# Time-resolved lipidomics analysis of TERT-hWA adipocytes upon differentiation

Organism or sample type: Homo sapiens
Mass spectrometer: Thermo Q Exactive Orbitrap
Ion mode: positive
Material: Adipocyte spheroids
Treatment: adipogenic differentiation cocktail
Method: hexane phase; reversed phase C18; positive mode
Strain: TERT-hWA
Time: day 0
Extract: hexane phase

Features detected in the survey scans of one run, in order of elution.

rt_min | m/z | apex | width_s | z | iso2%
0.28 | 844.7945 | 1.3e4 | 22 | - | -
0.32 | 332.9159 | 1.1e4 | 27 | - | -
0.37 | 287.1546 | 9.9e3 | 22 | - | -
0.41 | 253.2158 | 1.2e4 | 24 | - | -
0.41 | 457.8596 | 1.1e4 | 30 | - | -
0.41 | 282.2285 | 9.4e3 | 14 | - | -
0.46 | 566.8308 | 1.3e4 | 19 | - | -
0.50 | 387.1555 | 1.2e4 | 22 | - | -
0.50 | 553.8553 | 1.1e4 | 14 | - | -
0.55 | 286.1652 | 1.1e4 | 22 | - | -
0.55 | 276.2327 | 1.1e4 | 30 | - | -
0.59 | 329.3610 | 1.3e4 | 14 | - | -
0.59 | 348.8774 | 1.1e4 | 16 | - | -
0.59 | 257.1903 | 1.1e4 | 19 | - | -
0.73 | 342.8689 | 1.1e5 | 14 | - | -
0.73 | 379.2490 | 1.1e5 | 11 | - | -
0.73 | 412.8534 | 7.2e4 | 19 | - | -
0.77 | 310.2032 | 2.0e5 | 8 | - | -
0.77 | 634.8769 | 1.8e5 | 19 | - | -
0.77 | 692.8356 | 1.6e5 | 14 | - | -
0.77 | 702.8640 | 1.5e5 | 14 | - | -
0.77 | 410.8563 | 1.2e5 | 11 | - | -
0.77 | 478.8442 | 1.1e5 | 14 | - | -
0.77 | 490.8697 | 1.0e5 | 16 | - | -
0.77 | 457.2776 | 9.3e4 | 19 | - | -
0.77 | 770.8513 | 8.2e4 | 16 | - | -
0.77 | 558.8573 | 7.4e4 | 14 | - | -
0.77 | 344.8657 | 6.7e4 | 19 | - | -
0.77 | 614.8191 | 6.2e4 | 16 | - | -
0.77 | 268.1551 | 6.0e4 | 14 | - | -
0.82 | 416.2859 | 2.1e5 | 14 | - | -
0.82 | 386.2748 | 1.3e5 | 8 | - | -
0.82 | 474.2917 | 1.3e5 | 11 | - | -
0.82 | 460.3117 | 1.2e5 | 11 | - | -
0.82 | 358.2246 | 1.1e5 | 8 | - | -
0.82 | 416.2660 | 8.1e4 | 11 | - | -
0.82 | 340.9321 | 6.2e4 | 16 | - | -
0.82 | 292.1751 | 5.3e4 | 14 | - | -
0.82 | 408.9196 | 5.3e4 | 16 | - | -
0.87 | 278.2329 | 2.0e5 | 8 | - | -
0.87 | 356.1915 | 1.9e5 | 11 | - | -
0.87 | 260.1859 | 1.9e5 | 11 | - | -
0.87 | 370.2439 | 1.9e5 | 11 | - | -
0.87 | 296.1900 | 1.8e5 | 8 | - | -
0.87 | 296.2069 | 1.7e5 | 16 | - | -
0.87 | 280.2121 | 1.6e5 | 22 | - | -
0.87 | 306.2279 | 1.6e5 | 16 | - | -
0.87 | 269.1367 | 1.5e5 | 16 | - | -
0.87 | 257.1362 | 1.2e5 | 14 | - | -
0.87 | 288.2173 | 1.1e5 | 38 | - | -
0.87 | 306.2427 | 1.0e5 | 16 | - | -
0.87 | 260.1496 | 8.5e4 | 35 | - | -
0.87 | 278.1966 | 8.5e4 | 11 | - | -
0.87 | 312.2180 | 7.7e4 | 8 | - | -
0.87 | 258.2066 | 7.3e4 | 22 | - | -
0.87 | 300.7797 | 6.2e4 | 14 | - | -
0.87 | 272.9447 | 5.5e4 | 19 | - | -
0.87 | 308.2070 | 5.2e4 | 19 | - | -
0.87 | 276.2173 | 4.5e4 | 19 | - | -
0.91 | 330.1914 | 1.9e5 | 22 | - | -
0.91 | 302.1592 | 1.6e5 | 11 | - | -
0.91 | 310.2228 | 1.3e5 | 16 | - | -
0.91 | 294.1550 | 1.3e5 | 16 | - | -
0.91 | 293.1963 | 1.2e5 | 16 | - | -
0.91 | 306.1914 | 5.3e4 | 27 | - | -
0.91 | 293.1727 | 4.4e4 | 16 | - | -
0.91 | 313.1627 | 3.4e4 | 27 | - | -
0.91 | 311.1476 | 3.3e4 | 27 | - | -
0.96 | 352.2850 | 9.4e4 | 16 | - | -
0.96 | 251.1632 | 9.1e4 | 24 | - | -
0.96 | 272.2223 | 7.6e4 | 38 | - | -
0.96 | 374.2179 | 5.3e4 | 16 | - | -
0.96 | 337.2342 | 5.0e4 | 11 | - | -
0.96 | 360.2006 | 3.8e4 | 14 | - | -
1.00 | 358.2215 | 1.9e5 | 14 | - | -
1.00 | 376.0602 | 1.8e5 | 11 | - | -
1.00 | 299.1831 | 1.5e5 | 8 | - | -
1.00 | 272.1858 | 1.5e5 | 22 | - | -
1.00 | 272.2586 | 1.5e5 | 11 | - | -
1.00 | 304.1761 | 1.4e5 | 14 | - | -
1.00 | 298.2379 | 1.3e5 | 11 | - | -
1.00 | 332.2433 | 1.1e5 | 11 | - | -
1.00 | 340.2120 | 1.0e5 | 8 | - | -
1.00 | 256.1905 | 1.0e5 | 24 | - | -
1.00 | 302.1965 | 9.1e4 | 35 | - | -
1.00 | 330.2278 | 8.6e4 | 40 | - | -
1.00 | 362.2173 | 7.6e4 | 14 | - | -
1.00 | 284.2222 | 7.2e4 | 16 | - | -
1.00 | 294.2280 | 6.8e4 | 14 | - | -
1.00 | 304.2121 | 6.7e4 | 27 | - | -
1.00 | 330.2640 | 6.6e4 | 16 | - | -
1.00 | 344.2433 | 6.3e4 | 38 | - | -
1.00 | 270.2066 | 6.3e4 | 11 | - | -
1.00 | 376.2335 | 6.1e4 | 21 | - | -
1.00 | 350.2175 | 5.5e4 | 14 | - | -
1.00 | 346.2589 | 5.2e4 | 11 | - | -
1.00 | 277.1772 | 5.2e4 | 11 | - | -
1.00 | 366.2643 | 5.2e4 | 22 | - | -
1.00 | 342.2640 | 4.8e4 | 27 | - | -
1.00 | 338.2325 | 4.8e4 | 19 | - | -
1.00 | 404.2651 | 4.0e4 | 51 | - | -
1.00 | 364.2334 | 4.0e4 | 35 | - | -
1.00 | 271.1537 | 3.9e4 | 24 | - | -
1.00 | 361.2350 | 3.9e4 | 16 | - | -
1.00 | 536.1662 | 3.6e4 | 96 | - | -
1.00 | 334.1863 | 3.0e4 | 19 | - | -
1.00 | 319.2842 | 2.8e4 | 29 | - | -
1.05 | 311.1855 | 9.7e4 | 16 | - | -
1.05 | 346.2227 | 9.3e4 | 24 | - | -
1.05 | 316.7768 | 7.8e4 | 32 | - | -
1.05 | 295.1534 | 6.9e4 | 24 | - | -
1.05 | 297.1691 | 6.8e4 | 22 | - | -
1.05 | 302.2328 | 6.2e4 | 40 | - | -
1.05 | 253.1435 | 5.9e4 | 19 | - | -
1.05 | 288.2535 | 5.8e4 | 22 | - | -
1.05 | 370.2227 | 5.0e4 | 19 | - | -
1.05 | 402.3583 | 4.9e4 | 11 | - | -
1.05 | 360.2381 | 4.1e4 | 38 | - | -
1.05 | 316.2849 | 4.1e4 | 11 | - | -
1.05 | 303.2317 | 3.8e4 | 19 | - | -
1.05 | 326.2689 | 3.5e4 | 24 | - | -
1.05 | 335.2207 | 3.1e4 | 22 | - | -
1.05 | 400.7669 | 2.7e4 | 32 | - | -
1.09 | 301.1647 | 1.0e5 | 11 | - | -
1.09 | 396.7554 | 7.0e4 | 43 | - | -
1.09 | 458.7084 | 6.6e4 | 32 | - | -
1.09 | 514.6702 | 5.6e4 | 29 | - | -
1.09 | 308.7626 | 5.0e4 | 21 | - | -
1.09 | 574.6256 | 3.8e4 | 27 | - | -
1.09 | 250.8040 | 3.7e4 | 21 | - | -
1.09 | 266.7764 | 3.5e4 | 19 | - | -
1.09 | 366.7213 | 3.1e4 | 19 | - | -
1.09 | 309.2836 | 2.3e4 | 13 | - | -
1.14 | 398.7524 | 9.1e4 | 43 | - | -
1.14 | 324.7351 | 8.4e4 | 24 | - | -
1.14 | 312.7826 | 7.3e4 | 29 | - | -
1.14 | 382.6938 | 7.1e4 | 21 | - | -
1.14 | 384.6910 | 5.9e4 | 21 | - | -
1.14 | 326.7321 | 5.3e4 | 19 | - | -
1.14 | 322.7381 | 5.3e4 | 19 | - | -
1.14 | 258.8181 | 5.1e4 | 35 | 3 | -
1.14 | 400.7491 | 5.1e4 | 40 | - | -
1.14 | 516.6672 | 5.0e4 | 32 | - | -
1.14 | 440.6528 | 4.6e4 | 21 | - | -
1.14 | 283.1443 | 4.4e4 | 11 | - | -
1.14 | 424.6802 | 4.3e4 | 21 | - | -
1.14 | 466.6668 | 3.8e4 | 27 | - | -
1.14 | 512.6729 | 3.5e4 | 29 | - | -
1.14 | 426.6774 | 3.4e4 | 16 | - | -
1.14 | 747.7556 | 3.2e4 | 11 | - | -
1.14 | 426.7808 | 2.9e4 | 21 | - | -
1.14 | 444.6472 | 2.5e4 | 13 | - | -
1.14 | 582.5840 | 2.2e4 | 19 | - | -
1.14 | 460.7061 | 2.2e4 | 32 | - | -
1.18 | 286.2016 | 1.4e5 | 22 | - | -
1.18 | 338.7967 | 1.3e5 | 51 | - | -
1.18 | 274.2015 | 1.1e5 | 40 | - | -
1.18 | 376.2697 | 1.1e5 | 19 | - | -
1.18 | 256.8210 | 9.9e4 | 35 | - | -
1.18 | 456.7112 | 9.1e4 | 35 | - | -
1.18 | 281.1748 | 8.2e4 | 38 | - | -
1.18 | 254.8239 | 7.8e4 | 32 | - | -
1.18 | 454.7142 | 5.7e4 | 35 | - | -
1.18 | 326.2329 | 5.2e4 | 41 | - | -
1.18 | 374.7354 | 4.5e4 | 32 | - | -
1.18 | 353.1943 | 4.0e4 | 13 | - | -
1.18 | 572.6287 | 3.9e4 | 35 | - | -
1.18 | 380.6969 | 3.7e4 | 24 | - | -
1.18 | 293.1744 | 3.6e4 | 40 | - | -
1.18 | 524.6256 | 3.2e4 | 27 | - | -
1.18 | 306.7657 | 3.1e4 | 19 | - | -
1.18 | 482.7254 | 3.1e4 | 88 | - | -
1.18 | 558.5671 | 3.0e4 | 11 | - | -
1.18 | 632.5841 | 2.5e4 | 19 | - | -
1.18 | 584.5814 | 2.3e4 | 16 | - | -
1.18 | 526.6228 | 2.1e4 | 21 | - | -
1.18 | 410.7052 | 2.1e4 | 24 | - | -
1.23 | 369.1913 | 2.1e5 | 16 | - | -
1.23 | 328.1334 | 1.9e5 | 11 | - | -
1.23 | 351.2491 | 1.7e5 | 8 | - | -
1.23 | 314.2327 | 1.4e5 | 16 | - | -
1.23 | 269.1750 | 1.4e5 | 13 | - | -
1.23 | 340.7936 | 1.2e5 | 56 | - | -
1.23 | 282.8350 | 1.1e5 | 112 | - | -
1.23 | 314.7797 | 1.1e5 | 32 | - | -
1.23 | 400.2698 | 8.4e4 | 24 | - | -
1.23 | 279.1957 | 6.0e4 | 21 | - | -
1.23 | 372.7383 | 5.5e4 | 32 | - | -
1.23 | 432.6944 | 4.4e4 | 29 | - | -
1.23 | 408.7080 | 4.1e4 | 37 | - | -
1.23 | 342.7901 | 3.8e4 | 35 | - | -
1.23 | 350.7496 | 3.3e4 | 40 | - | -
1.23 | 318.7738 | 2.7e4 | 24 | - | -
1.23 | 484.7600 | 2.0e4 | 37 | - | -
1.27 | 370.2592 | 1.3e5 | 16 | - | -
1.27 | 316.2485 | 8.6e4 | 48 | - | -
1.27 | 372.2748 | 7.6e4 | 16 | - | -
1.27 | 307.2480 | 6.3e4 | 19 | - | -
1.27 | 430.6973 | 5.0e4 | 32 | - | -
1.27 | 424.7664 | 3.7e4 | 115 | - | -
1.27 | 348.7523 | 3.6e4 | 35 | - | -
1.27 | 342.8289 | 2.8e4 | 43 | - | -
1.27 | 434.6916 | 2.5e4 | 32 | - | -
1.27 | 732.5480 | 2.4e4 | 13 | - | -
1.27 | 464.6699 | 2.4e4 | 27 | - | -
1.27 | 540.6848 | 2.2e4 | 40 | - | -
1.27 | 518.6647 | 1.8e4 | 19 | - | -
1.31 | 280.8380 | 1.8e5 | 112 | - | -
1.31 | 328.2485 | 1.4e5 | 13 | - | -
1.31 | 262.8882 | 1.3e5 | 174 | - | -
1.31 | 283.1906 | 1.3e5 | 11 | - | -
1.31 | 306.2641 | 1.2e5 | 8 | - | -
1.31 | 325.2011 | 1.1e5 | 19 | - | -
1.31 | 251.1282 | 5.6e4 | 11 | - | -
1.31 | 402.2856 | 5.4e4 | 16 | - | -
1.31 | 422.7696 | 5.2e4 | 109 | - | -
1.31 | 290.7937 | 4.3e4 | 59 | - | -
1.31 | 273.8615 | 4.2e4 | 88 | - | -
1.31 | 374.2543 | 4.0e4 | 43 | - | -
1.31 | 370.7413 | 3.2e4 | 35 | - | -
1.31 | 284.8497 | 3.0e4 | 96 | - | -
1.31 | 352.2333 | 2.9e4 | 43 | - | -
1.31 | 358.2596 | 2.9e4 | 27 | - | -
1.31 | 292.7908 | 2.9e4 | 48 | - | -
1.31 | 271.1696 | 2.7e4 | 32 | - | -
1.31 | 488.6562 | 2.3e4 | 19 | - | -
1.31 | 490.6534 | 2.3e4 | 32 | - | -
1.31 | 379.2524 | 1.7e4 | 19 | - | -
1.31 | 506.7431 | 1.5e4 | 24 | - | -
1.36 | 368.2799 | 1.8e5 | 11 | - | -
1.36 | 253.1801 | 1.7e5 | 13 | - | -
1.36 | 414.2855 | 7.7e4 | 16 | - | -
1.36 | 316.2122 | 7.0e4 | 51 | - | -
1.36 | 299.1757 | 6.5e4 | 16 | - | -
1.36 | 267.1596 | 5.7e4 | 29 | - | -
1.36 | 368.2435 | 4.5e4 | 11 | - | -
1.36 | 265.1802 | 4.2e4 | 27 | - | -
1.36 | 323.1858 | 3.5e4 | 16 | - | -
1.36 | 324.8085 | 3.2e4 | 96 | - | -
1.36 | 311.2212 | 2.6e4 | 40 | - | -
1.36 | 283.2266 | 2.2e4 | 40 | - | -
1.36 | 292.1504 | 2.2e4 | 72 | - | -
1.36 | 352.7844 | 2.1e4 | 45 | - | -
1.36 | 271.2270 | 1.8e4 | 21 | - | -
1.40 | 320.2433 | 5.9e4 | 19 | - | -
1.40 | 382.8375 | 3.5e4 | 152 | - | -
1.40 | 364.3059 | 3.0e4 | 77 | - | -
1.40 | 368.8223 | 3.0e4 | 67 | - | -
1.40 | 361.1988 | 2.6e4 | 13 | - | -
1.45 | 370.2018 | 1.9e5 | 16 | 1 | -
1.45 | 325.1437 | 1.5e5 | 11 | - | -
1.45 | 334.2227 | 1.0e5 | 13 | - | -
1.45 | 364.8106 | 8.5e4 | 211 | - | -
1.45 | 404.8201 | 5.7e4 | 176 | - | -
1.45 | 408.7811 | 4.2e4 | 163 | - | -
1.45 | 280.2485 | 4.2e4 | 8 | - | -
1.45 | 388.2694 | 3.4e4 | 43 | - | -
1.45 | 342.1702 | 2.8e4 | 13 | - | -
1.45 | 267.9179 | 2.6e4 | 83 | - | -
1.45 | 382.7676 | 2.4e4 | 40 | - | -
1.45 | 287.2005 | 2.4e4 | 32 | - | -
1.49 | 266.2119 | 1.8e5 | 8 | - | -
1.49 | 378.3009 | 1.3e5 | 8 | - | -
1.49 | 308.2224 | 1.3e5 | 8 | - | -
1.49 | 364.2851 | 9.5e4 | 8 | - | -
1.49 | 406.7843 | 4.4e4 | 174 | - | -
1.49 | 302.1544 | 3.4e4 | 11 | - | -
1.49 | 390.7991 | 2.9e4 | 99 | - | -
1.49 | 322.8116 | 2.9e4 | 64 | - | -
1.49 | 374.7661 | 2.6e4 | 69 | - | -
1.49 | 285.9642 | 2.5e4 | 77 | - | -
1.49 | 615.4879 | 2.3e4 | 56 | - | -
1.49 | 295.1912 | 1.9e4 | 19 | - | -
1.49 | 326.8057 | 1.7e4 | 19 | - | -
1.54 | 388.2124 | 1.7e5 | 11 | - | -
1.54 | 350.2693 | 1.3e5 | 13 | - | -
1.54 | 366.2644 | 6.9e4 | 11 | - | -
1.54 | 290.2846 | 5.2e4 | 13 | - | -
1.54 | 480.7285 | 3.3e4 | 107 | - | -
1.54 | 337.2358 | 3.3e4 | 40 | - | -
1.54 | 293.2108 | 3.3e4 | 80 | - | -
1.54 | 366.8072 | 3.1e4 | 174 | - | -
1.54 | 386.2912 | 3.1e4 | 19 | - | -
1.54 | 432.7251 | 2.3e4 | 45 | - | -
1.54 | 428.3014 | 2.1e4 | 19 | - | -
1.54 | 354.8218 | 2.0e4 | 53 | - | -
1.54 | 266.1965 | 1.9e4 | 16 | - | -
1.58 | 354.2279 | 1.6e5 | 11 | - | -
1.58 | 337.2013 | 1.4e5 | 13 | - | -
1.58 | 336.8518 | 3.2e4 | 109 | - | -
1.58 | 398.2544 | 2.3e4 | 27 | - | -
1.58 | 283.8402 | 1.9e4 | 21 | - | -
1.63 | 289.1778 | 8.9e4 | 11 | - | -
1.63 | 378.3218 | 8.9e4 | 16 | - | -
1.63 | 265.2166 | 5.5e4 | 29 | - | -
1.63 | 340.2851 | 4.4e4 | 11 | - | -
1.63 | 310.2745 | 3.5e4 | 32 | - | -
1.63 | 368.3164 | 3.4e4 | 21 | - | -
1.63 | 313.2850 | 3.1e4 | 13 | - | -
1.63 | 281.2114 | 2.6e4 | 11 | - | -
1.63 | 264.8528 | 2.3e4 | 64 | - | -
1.63 | 326.2690 | 2.0e4 | 35 | - | -
1.67 | 251.2008 | 6.3e4 | 16 | - | -
1.67 | 336.1291 | 6.1e4 | 13 | - | -
1.67 | 430.3170 | 2.6e4 | 29 | - | -
1.71 | 529.3831 | 7.4e4 | 13 | 2 | -
1.71 | 343.2593 | 4.8e4 | 11 | - | -
1.71 | 290.2329 | 4.6e4 | 11 | - | -
1.71 | 314.3057 | 4.3e4 | 24 | - | -
1.71 | 286.2743 | 4.1e4 | 35 | - | -
1.71 | 551.3962 | 4.0e4 | 11 | - | -
1.71 | 458.7869 | 1.8e4 | 48 | - | -
1.71 | 357.2837 | 1.7e4 | 32 | - | -
1.76 | 507.3700 | 1.2e5 | 16 | 2 | -
1.76 | 620.4379 | 3.6e4 | 13 | - | -
1.76 | 392.7960 | 2.9e4 | 107 | - | -
1.76 | 262.1806 | 2.4e4 | 13 | - | -
1.80 | 269.2106 | 1.0e5 | 19 | - | -
1.80 | 576.4115 | 7.9e4 | 16 | - | -
1.80 | 289.2164 | 3.6e4 | 27 | - | -
1.80 | 952.6789 | 3.0e4 | 11 | - | -
1.80 | 426.3070 | 2.4e4 | 11 | - | -
1.80 | 404.8393 | 2.1e4 | 45 | - | -
1.80 | 466.7405 | 2.1e4 | 51 | - | -
1.80 | 534.7272 | 1.9e4 | 24 | - | -
1.80 | 336.2908 | 1.9e4 | 13 | - | -
1.80 | 408.3325 | 1.9e4 | 45 | - | -
1.85 | 485.3567 | 1.7e5 | 16 | 2 | -
1.85 | 532.3853 | 1.0e5 | 16 | 1 | -
1.85 | 368.2927 | 9.8e4 | 11 | - | -
1.85 | 492.3172 | 8.4e4 | 11 | - | -
1.85 | 464.2863 | 8.1e4 | 11 | - | -
1.85 | 340.2613 | 5.6e4 | 13 | - | -
1.85 | 908.6522 | 4.5e4 | 13 | - | -
1.85 | 746.5267 | 3.7e4 | 11 | - | -
1.85 | 284.8380 | 2.9e4 | 123 | - | -
1.85 | 294.1702 | 2.2e4 | 45 | - | -
1.85 | 266.8499 | 2.1e4 | 40 | - | -
1.85 | 303.2898 | 1.6e4 | 11 | - | -
1.89 | 488.3590 | 1.5e5 | 16 | 1 | -
1.89 | 342.1680 | 1.5e5 | 10 | - | -
1.89 | 864.6266 | 1.1e5 | 16 | 1 | -
1.89 | 352.2488 | 9.7e4 | 19 | - | -
1.89 | 265.1439 | 9.5e4 | 10 | - | -
1.89 | 310.2017 | 9.4e4 | 19 | - | -
1.89 | 278.8936 | 7.2e4 | 174 | - | -
1.89 | 348.8255 | 7.1e4 | 428 | - | -
1.89 | 702.5006 | 5.5e4 | 16 | - | -
1.89 | 346.8804 | 4.4e4 | 208 | - | -
1.89 | 354.2648 | 3.4e4 | 16 | - | -
1.89 | 352.8245 | 3.3e4 | 139 | - | -
1.89 | 368.8098 | 3.1e4 | 88 | - | -
1.89 | 339.2530 | 3.1e4 | 21 | - | -
1.89 | 384.2076 | 3.1e4 | 19 | - | -
1.89 | 302.2693 | 2.8e4 | 93 | - | -
1.89 | 280.8905 | 2.6e4 | 88 | - | -
1.89 | 426.7690 | 2.3e4 | 27 | - | -
1.89 | 268.8647 | 2.1e4 | 64 | - | -
1.89 | 432.8381 | 2.0e4 | 27 | - | -
1.89 | 338.8490 | 2.0e4 | 45 | - | -
1.89 | 391.8298 | 1.8e4 | 29 | - | -
1.94 | 820.6001 | 2.1e5 | 13 | 1 | -
1.94 | 444.3094 | 2.0e5 | 11 | - | -
1.94 | 273.1851 | 1.4e5 | 13 | - | -
1.94 | 281.1731 | 1.2e5 | 11 | - | -
1.94 | 658.4748 | 8.3e4 | 19 | - | -
1.94 | 318.2430 | 6.8e4 | 16 | - | -
1.94 | 397.3041 | 6.5e4 | 13 | - | -
1.94 | 276.2174 | 6.0e4 | 13 | - | -
1.94 | 336.1952 | 5.4e4 | 16 | - | -
1.94 | 300.8223 | 2.9e4 | 107 | - | -
1.94 | 440.3590 | 2.8e4 | 13 | - | -
1.94 | 286.8342 | 2.5e4 | 48 | - | -
1.94 | 472.3641 | 2.4e4 | 11 | - | -
1.98 | 444.3326 | 1.7e5 | 16 | 1 | -
1.98 | 614.4481 | 9.7e4 | 19 | 1 | -
1.98 | 396.3327 | 3.2e4 | 19 | - | -
1.98 | 358.7810 | 2.1e4 | 48 | - | -
2.03 | 570.4223 | 1.4e5 | 19 | 1 | -
2.03 | 400.3063 | 1.3e5 | 19 | 1 | -
2.03 | 386.2907 | 1.1e5 | 13 | - | -
2.03 | 275.2374 | 4.9e4 | 16 | - | -
2.03 | 428.3378 | 4.3e4 | 19 | - | -
2.03 | 338.3057 | 4.2e4 | 13 | - | -
2.03 | 810.5580 | 2.0e4 | 11 | - | -
2.07 | 526.3959 | 2.0e5 | 19 | 1 | -
2.07 | 277.2164 | 1.0e5 | 11 | - | -
2.07 | 356.2797 | 8.8e4 | 27 | - | -
2.07 | 300.9925 | 7.1e4 | 11 | - | -
2.07 | 376.2850 | 3.3e4 | 21 | - | -
2.07 | 327.3818 | 2.0e4 | 37 | - | -
2.11 | 322.2954 | 1.1e5 | 27 | 1 | -
2.11 | 294.8660 | 7.6e4 | 225 | - | -
2.11 | 722.5056 | 7.3e4 | 16 | - | -
2.11 | 766.5315 | 4.2e4 | 13 | - | -
2.11 | 310.2379 | 3.6e4 | 11 | - | -
2.16 | 312.2533 | 1.5e5 | 13 | - | -
2.16 | 264.2536 | 1.2e5 | 35 | - | -
2.16 | 284.2221 | 6.3e4 | 13 | - | -
2.16 | 436.7976 | 2.4e4 | 112 | - | -
